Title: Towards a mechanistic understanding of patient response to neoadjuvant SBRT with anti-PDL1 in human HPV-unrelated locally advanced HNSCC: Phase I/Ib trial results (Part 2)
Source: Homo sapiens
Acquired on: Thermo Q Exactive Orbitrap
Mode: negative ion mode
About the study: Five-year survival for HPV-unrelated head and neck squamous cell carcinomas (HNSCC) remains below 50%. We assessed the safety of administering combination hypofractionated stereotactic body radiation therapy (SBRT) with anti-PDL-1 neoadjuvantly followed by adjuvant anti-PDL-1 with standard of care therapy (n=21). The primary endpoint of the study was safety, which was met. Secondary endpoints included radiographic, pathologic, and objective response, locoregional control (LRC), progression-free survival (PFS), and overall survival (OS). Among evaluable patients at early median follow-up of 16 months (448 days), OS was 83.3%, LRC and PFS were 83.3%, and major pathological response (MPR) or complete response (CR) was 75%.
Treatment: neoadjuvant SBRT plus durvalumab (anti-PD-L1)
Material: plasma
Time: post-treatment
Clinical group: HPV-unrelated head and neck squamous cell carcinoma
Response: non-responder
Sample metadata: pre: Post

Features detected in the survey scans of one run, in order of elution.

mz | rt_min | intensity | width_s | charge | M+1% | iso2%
256.155 | 1.81 | 2.1e4 | 2 | - | - | -
146.922 | 1.81 | 2.1e4 | 3 | - | - | -
343.994 | 1.81 | 2.0e4 | 6 | - | - | -
236.979 | 1.81 | 2.0e4 | 1 | - | - | -
427.145 | 1.81 | 1.9e4 | 2 | - | - | -
160.841 | 1.81 | 1.8e4 | 2 | - | - | -
341.197 | 1.81 | 1.8e4 | 6 | - | - | -
136.931 | 1.81 | 1.7e4 | 4 | - | - | -
342.000 | 1.81 | 1.7e4 | 2 | - | - | -
297.171 | 1.81 | 1.6e4 | 7 | - | - | -
261.025 | 1.81 | 1.6e4 | 5 | - | - | -
217.144 | 1.81 | 1.5e4 | 4 | - | - | -
257.819 | 1.81 | 1.4e4 | 2 | - | - | -
156.065 | 1.81 | 1.4e4 | 1 | - | - | -
159.978 | 1.81 | 1.3e4 | 4 | - | - | -
199.170 | 1.81 | 1.2e4 | 5 | - | - | -
207.942 | 1.81 | 1.2e4 | 3 | - | - | -
91.002 | 1.81 | 1.2e4 | 2 | - | - | -
397.205 | 1.81 | 1.2e5 | 1 | - | - | -
267.072 | 1.81 | 6.5e4 | 6 | - | - | -
399.919 | 1.81 | 6.3e4 | 2 | - | - | -
153.867 | 1.81 | 5.3e4 | 3 | - | - | -
360.103 | 1.81 | 4.8e4 | 1 | - | - | -
395.148 | 1.81 | 4.5e4 | 2 | - | - | -
498.289 | 1.81 | 2.9e4 | 2 | - | - | -
209.085 | 1.81 | 2.9e4 | 2 | - | - | -
459.096 | 1.81 | 2.8e4 | 2 | - | - | -
403.912 | 1.81 | 2.5e4 | 2 | - | - | -
181.086 | 1.81 | 1.9e4 | 4 | - | - | -
163.951 | 1.81 | 1.9e4 | 4 | - | - | -
76.968 | 1.81 | 1.8e4 | 4 | - | - | -
449.140 | 1.81 | 1.8e4 | 2 | - | - | -
104.952 | 1.81 | 1.4e4 | 8 | - | - | -
136.039 | 1.81 | 1.3e4 | 7 | - | - | -
197.807 | 1.82 | 7.6e4 | 2 | - | - | -
401.916 | 1.82 | 6.8e4 | 2 | - | - | -
195.810 | 1.82 | 5.9e4 | 2 | - | - | -
165.091 | 1.82 | 4.3e4 | 2 | - | - | -
155.865 | 1.82 | 3.2e4 | 3 | - | - | -
339.002 | 1.82 | 3.0e4 | 4 | - | - | -
237.113 | 1.82 | 2.9e4 | 2 | - | - | -
317.160 | 1.82 | 2.9e4 | 2 | - | - | -
303.145 | 1.82 | 2.8e4 | 2 | - | - | -
422.167 | 1.82 | 2.8e4 | 2 | - | - | -
427.216 | 1.82 | 2.6e4 | 1 | - | - | -
307.139 | 1.82 | 2.3e4 | 2 | - | - | -
125.899 | 1.82 | 2.2e4 | 2 | - | - | -
302.073 | 1.82 | 2.1e4 | 4 | - | - | -
209.102 | 1.82 | 2.1e4 | 8 | - | - | -
208.104 | 1.82 | 2.0e4 | 8 | - | - | -
278.050 | 1.82 | 2.0e4 | 4 | - | - | -
193.086 | 1.82 | 1.9e4 | 7 | - | - | -
757.296 | 1.82 | 1.9e4 | 2 | - | - | -
317.197 | 1.82 | 1.9e4 | 2 | - | - | -
160.910 | 1.82 | 1.7e4 | 10 | - | - | -
295.155 | 1.82 | 1.7e4 | 5 | - | - | -
313.166 | 1.82 | 1.6e4 | 2 | - | - | -
128.958 | 1.82 | 1.3e4 | 6 | - | - | -
279.048 | 1.82 | 1.2e4 | 3 | - | - | -
191.946 | 1.82 | 9.7e3 | 4 | - | - | -
227.128 | 1.82 | 1.3e5 | 4 | - | - | -
246.905 | 1.82 | 1.0e5 | 2 | - | - | -
244.908 | 1.82 | 9.8e4 | 2 | - | - | -
183.138 | 1.82 | 8.9e4 | 2 | - | - | -
343.213 | 1.82 | 8.3e4 | 3 | 1 | 20 | -
220.941 | 1.82 | 7.4e4 | 2 | - | - | -
222.938 | 1.82 | 4.3e4 | 2 | - | - | -
158.870 | 1.82 | 1.4e4 | 5 | - | - | -
84.020 | 1.82 | 1.1e4 | 4 | - | - | -
448.307 | 1.84 | 1.5e5 | 2 | 1 | 35 | -
188.071 | 1.84 | 1.3e5 | 2 | - | - | -
261.074 | 1.84 | 1.2e5 | 2 | - | - | -
307.080 | 1.84 | 1.0e5 | 2 | - | - | -
151.112 | 1.84 | 8.8e4 | 2 | - | - | -
323.045 | 1.84 | 8.2e4 | 2 | - | - | -
167.107 | 1.84 | 5.5e4 | 3 | - | - | -
297.051 | 1.84 | 4.0e4 | 2 | - | - | -
119.041 | 1.84 | 3.9e4 | 2 | - | - | -
287.186 | 1.84 | 2.3e4 | 3 | - | - | -
249.153 | 1.84 | 2.1e4 | 2 | - | - | -
315.181 | 1.84 | 1.8e4 | 4 | - | - | -
155.107 | 1.84 | 1.5e4 | 6 | - | - | -
132.899 | 1.84 | 1.3e4 | 9 | - | - | -
137.891 | 1.84 | 1.2e4 | 2 | - | - | -
118.931 | 1.84 | 1.1e4 | 8 | - | - | -
215.128 | 1.84 | 1.8e5 | 2 | 1 | 14 | -
290.197 | 1.84 | 1.6e5 | 1 | - | - | -
146.024 | 1.84 | 1.2e5 | 4 | - | - | -
149.060 | 1.84 | 7.0e4 | 3 | - | - | -
123.901 | 1.84 | 7.0e4 | 8 | - | - | -
304.213 | 1.84 | 6.2e4 | 1 | - | - | -
132.867 | 1.84 | 5.7e4 | 5 | - | - | -
169.833 | 1.84 | 4.9e4 | 6 | - | - | -
135.044 | 1.84 | 4.9e4 | 5 | - | - | -
167.836 | 1.84 | 4.4e4 | 6 | - | - | -
734.425 | 1.84 | 4.0e4 | 2 | - | - | -
359.066 | 1.84 | 3.8e4 | 9 | - | - | -
590.346 | 1.84 | 3.8e4 | 6 | - | - | -
578.346 | 1.84 | 3.7e4 | 8 | 1 | 32 | -
251.129 | 1.84 | 3.6e4 | 5 | - | - | -
